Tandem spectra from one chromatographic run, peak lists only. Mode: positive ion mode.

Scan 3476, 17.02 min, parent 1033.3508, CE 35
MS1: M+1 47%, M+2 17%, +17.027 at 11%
mz:
690.033; 694.987; 751.249; 1001.050; 1015.706
Int.:
100; 74; 21; 50; 73

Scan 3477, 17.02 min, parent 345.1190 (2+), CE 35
mz:
164.930; 183.072; 230.947; 249.107; 253.034; 273.137; 291.220; 293.136; 300.461; 304.437; 307.810; 309.071; 313.416; 315.221; 317.803; 327.167; 327.930; 335.922
Int.:
45; 33; 17; 80; 9; 20; 36; 12; 36; 10; 17; 100; 14; 22; 10; 47; 11; 86

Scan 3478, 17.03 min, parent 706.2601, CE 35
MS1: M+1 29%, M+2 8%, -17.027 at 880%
mz:
342.195; 399.048; 445.412; 514.304; 529.468; 544.761; 547.267; 617.085; 634.868; 645.469; 649.158; 660.252; 671.186; 677.385; 678.942; 687.174; 688.252; 689.475
Int.:
15; 24; 20; 43; 43; 15; 14; 14; 19; 15; 26; 15; 20; 15; 41; 27; 93; 100

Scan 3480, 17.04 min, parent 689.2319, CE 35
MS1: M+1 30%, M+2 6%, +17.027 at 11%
mz:
380.261; 453.785; 527.127; 561.325; 600.132; 601.401; 608.371; 615.436; 618.349; 619.396; 633.453; 643.978; 645.362; 653.126; 653.821; 661.204; 671.219; 672.276
Int.:
11; 10; 12; 19; 18; 17; 9; 12; 86; 10; 31; 20; 17; 9; 10; 38; 100; 49

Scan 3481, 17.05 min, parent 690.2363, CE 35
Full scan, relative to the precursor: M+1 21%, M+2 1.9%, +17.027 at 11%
mz:
294.010; 369.058; 423.113; 498.014; 515.228; 520.292; 528.383; 561.196; 594.365; 601.386; 609.039; 619.163; 621.233; 646.391; 662.222; 672.153; 673.410; 674.425
Int.:
19; 14; 28; 36; 11; 9; 24; 10; 9; 25; 16; 38; 11; 8; 32; 100; 54; 10

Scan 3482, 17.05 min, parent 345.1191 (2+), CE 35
mz:
164.882; 182.853; 219.038; 225.279; 230.894; 249.109; 268.866; 273.119; 291.179; 308.803; 309.562; 316.277; 318.152; 319.253; 321.891; 326.776; 330.249; 336.125
Int.:
25; 37; 11; 10; 16; 100; 10; 14; 13; 36; 14; 9; 14; 26; 7; 30; 16; 58

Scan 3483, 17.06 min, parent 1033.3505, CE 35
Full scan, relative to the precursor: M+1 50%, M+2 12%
mz:
689.351; 841.304; 871.546
Int.:
76; 93; 100

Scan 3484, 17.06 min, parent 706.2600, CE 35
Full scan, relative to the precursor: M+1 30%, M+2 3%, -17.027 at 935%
mz:
308.954; 468.286; 533.907; 543.248; 544.208; 556.404; 600.223; 616.481; 618.440; 625.331; 631.268; 639.968; 645.380; 668.912; 674.164; 675.384; 688.052; 688.677
Int.:
13; 8; 18; 38; 52; 10; 21; 29; 19; 12; 14; 9; 10; 22; 15; 12; 100; 36

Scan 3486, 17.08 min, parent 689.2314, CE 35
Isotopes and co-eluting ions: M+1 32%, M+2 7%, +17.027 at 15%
mz:
435.303; 497.870; 527.489; 561.187; 578.287; 590.405; 600.294; 601.320; 617.655; 618.337; 624.422; 633.399; 645.295; 653.405; 654.369; 661.292; 671.261; 672.308
Int.:
6; 6; 13; 12; 24; 8; 21; 12; 8; 58; 9; 7; 18; 10; 15; 40; 100; 60

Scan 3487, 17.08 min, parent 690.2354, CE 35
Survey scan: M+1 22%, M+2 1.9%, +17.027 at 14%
mz:
294.142; 423.064; 497.929; 528.272; 579.452; 601.262; 608.964; 615.187; 618.019; 619.266; 620.084; 625.867; 634.420; 656.820; 658.157; 662.451; 672.190; 673.383
Int.:
11; 26; 17; 28; 19; 10; 12; 16; 18; 28; 10; 12; 10; 11; 10; 15; 100; 38

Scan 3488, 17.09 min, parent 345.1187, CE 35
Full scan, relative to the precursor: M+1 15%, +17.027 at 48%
mz:
165.093; 183.018; 207.207; 221.021; 249.090; 254.986; 265.740; 291.087; 299.161; 314.900; 316.148; 323.775; 327.370; 328.656; 331.274; 336.047; 336.822; 339.041
Int.:
11; 17; 12; 7; 15; 9; 7; 14; 8; 12; 10; 14; 40; 21; 8; 100; 23; 7

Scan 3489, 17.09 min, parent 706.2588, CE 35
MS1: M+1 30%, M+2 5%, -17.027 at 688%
mz:
339.240; 513.251; 514.239; 527.224; 528.692; 529.447; 532.474; 543.118; 544.445; 545.714; 591.964; 599.534; 625.758; 673.456; 676.986; 684.139; 688.157; 689.284
Int.:
21; 23; 34; 14; 28; 76; 21; 52; 72; 26; 18; 25; 74; 28; 27; 18; 100; 29

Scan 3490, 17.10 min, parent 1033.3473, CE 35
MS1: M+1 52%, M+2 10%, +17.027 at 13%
mz:
659.313; 857.334; 869.651; 871.467; 885.467; 1000.819; 1015.518
Int.:
14; 100; 24; 58; 38; 26; 39

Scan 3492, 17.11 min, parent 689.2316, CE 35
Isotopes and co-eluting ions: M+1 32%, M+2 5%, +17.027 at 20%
mz:
380.326; 421.279; 492.698; 512.604; 527.300; 543.344; 544.079; 561.398; 578.336; 600.484; 618.307; 619.324; 633.409; 645.267; 653.732; 661.385; 671.310; 672.295
Int.:
6; 5; 6; 8; 26; 9; 5; 8; 11; 11; 96; 13; 16; 7; 10; 37; 100; 58

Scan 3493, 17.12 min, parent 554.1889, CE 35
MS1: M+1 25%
mz:
182.157; 200.113; 344.233; 362.095; 380.284; 508.276; 518.255; 536.112
Int.:
9; 38; 12; 64; 14; 33; 15; 100

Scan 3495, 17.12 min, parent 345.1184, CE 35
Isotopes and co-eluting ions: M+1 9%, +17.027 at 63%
mz:
155.083; 177.021; 214.185; 249.048; 284.765; 291.165; 299.240; 301.081; 307.790; 321.786; 327.195; 328.080; 329.084; 335.690
Int.:
5; 10; 4; 5; 5; 5; 4; 6; 5; 5; 29; 10; 7; 100

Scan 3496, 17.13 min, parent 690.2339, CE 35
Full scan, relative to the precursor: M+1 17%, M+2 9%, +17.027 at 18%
mz:
294.135; 380.291; 423.179; 426.288; 453.122; 498.100; 602.457; 608.736; 616.406; 618.422; 619.338; 635.372; 646.374; 661.199; 662.223; 671.258; 672.292; 673.281
Int.:
34; 13; 25; 9; 12; 31; 13; 17; 15; 11; 41; 11; 31; 11; 34; 11; 100; 29

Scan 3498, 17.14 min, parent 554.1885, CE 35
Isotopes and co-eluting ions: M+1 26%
mz:
182.221; 200.108; 344.155; 362.121; 380.105; 449.169; 508.302; 518.235; 536.173
Int.:
10; 31; 10; 65; 17; 4; 30; 13; 100

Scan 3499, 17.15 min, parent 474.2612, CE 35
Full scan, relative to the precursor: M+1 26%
mz:
165.124; 222.106; 236.215; 293.311; 456.295; 457.249
Int.:
8; 100; 7; 4; 9; 21

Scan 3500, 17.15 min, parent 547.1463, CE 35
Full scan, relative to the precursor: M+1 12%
mz:
311.133; 327.150; 354.981; 385.310; 404.829; 413.121; 465.474; 466.268; 475.560; 497.662; 498.440; 514.147; 525.369; 528.364; 529.096; 530.235; 534.322; 535.220
Int.:
12; 12; 10; 20; 22; 10; 16; 11; 18; 26; 21; 13; 16; 44; 100; 11; 28; 12

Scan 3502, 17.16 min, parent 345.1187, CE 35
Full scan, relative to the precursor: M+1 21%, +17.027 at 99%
mz:
276.034; 309.303; 314.895; 327.054; 327.921; 335.674; 336.401; 337.269
Int.:
4; 5; 7; 16; 7; 100; 85; 5

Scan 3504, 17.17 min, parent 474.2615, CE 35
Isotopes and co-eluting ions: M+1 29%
mz:
165.100; 222.159; 236.183; 456.211; 457.248
Int.:
10; 100; 8; 6; 24

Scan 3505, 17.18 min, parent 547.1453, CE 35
mz:
311.069; 337.088; 367.163; 385.079; 404.815; 413.063; 490.667; 498.478; 510.758; 514.475; 525.502; 528.487; 529.238; 533.016; 533.854; 535.102; 535.781; 537.003
Int.:
13; 14; 11; 23; 28; 25; 17; 24; 12; 19; 12; 29; 100; 13; 28; 47; 41; 11

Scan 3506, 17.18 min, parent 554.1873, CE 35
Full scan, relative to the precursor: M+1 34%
mz:
182.064; 200.135; 344.192; 362.176; 380.242; 508.188; 518.151; 536.196; 541.944
Int.:
11; 34; 10; 62; 13; 31; 13; 100; 5

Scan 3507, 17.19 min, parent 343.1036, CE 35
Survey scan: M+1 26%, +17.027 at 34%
mz:
181.085; 218.770; 238.290; 261.078; 274.005; 275.073; 278.056; 284.770; 297.170; 301.857; 307.956; 315.282; 316.059; 325.126; 326.144; 328.315; 334.059; 334.685
Int.:
8; 8; 18; 11; 15; 11; 7; 14; 13; 14; 11; 12; 10; 100; 38; 18; 53; 12

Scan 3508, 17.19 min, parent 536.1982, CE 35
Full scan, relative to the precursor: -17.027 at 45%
mz:
177.166; 195.032; 325.061; 339.017; 356.227; 356.858; 374.133; 518.131
Int.:
79; 100; 13; 18; 11; 7; 15; 12

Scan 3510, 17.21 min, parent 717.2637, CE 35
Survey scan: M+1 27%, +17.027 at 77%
mz:
461.696; 469.332; 535.231; 537.208; 543.303; 551.296; 555.158; 567.471; 573.042; 589.288; 612.467; 627.248; 635.606; 641.388; 672.446; 685.239; 687.614; 699.362
Int.:
12; 89; 12; 30; 17; 9; 100; 13; 10; 18; 30; 18; 38; 17; 25; 26; 13; 56

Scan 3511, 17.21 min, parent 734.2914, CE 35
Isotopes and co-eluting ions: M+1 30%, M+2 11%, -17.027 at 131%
mz:
327.236; 382.340; 435.166; 441.260; 472.370; 533.532; 542.182; 572.100; 590.465; 603.470; 653.150; 661.284; 676.373; 684.426; 702.041; 712.265; 716.260; 725.918
Int.:
6; 5; 5; 4; 9; 4; 11; 21; 6; 6; 5; 12; 6; 6; 7; 17; 100; 6

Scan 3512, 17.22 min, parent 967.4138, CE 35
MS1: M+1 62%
mz:
543.612; 613.509; 643.551; 676.144; 723.492; 780.949; 805.378; 821.639; 854.387; 886.268; 896.232; 917.768; 922.868; 935.221; 942.411; 949.202; 950.741; 951.352
Int.:
25; 14; 16; 27; 21; 31; 45; 62; 15; 100; 38; 17; 17; 11; 44; 75; 63; 75

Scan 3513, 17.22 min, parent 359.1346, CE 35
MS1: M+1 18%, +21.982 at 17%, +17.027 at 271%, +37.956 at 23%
mz:
221.172; 262.079; 276.344; 308.977; 313.193; 314.691; 317.347; 321.833; 322.989; 327.386; 328.253; 329.279; 335.143; 340.999; 342.235; 343.789; 345.874; 350.155
Int.:
14; 12; 14; 36; 24; 24; 11; 11; 22; 11; 23; 17; 19; 100; 26; 28; 12; 63

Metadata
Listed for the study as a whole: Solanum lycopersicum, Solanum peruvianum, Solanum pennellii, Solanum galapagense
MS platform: LTQ-FT (Thermo Fisher Scientific)
This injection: cultivar: LA1777; tissue: fruit; organism: Solanum habrochaites
Dataset: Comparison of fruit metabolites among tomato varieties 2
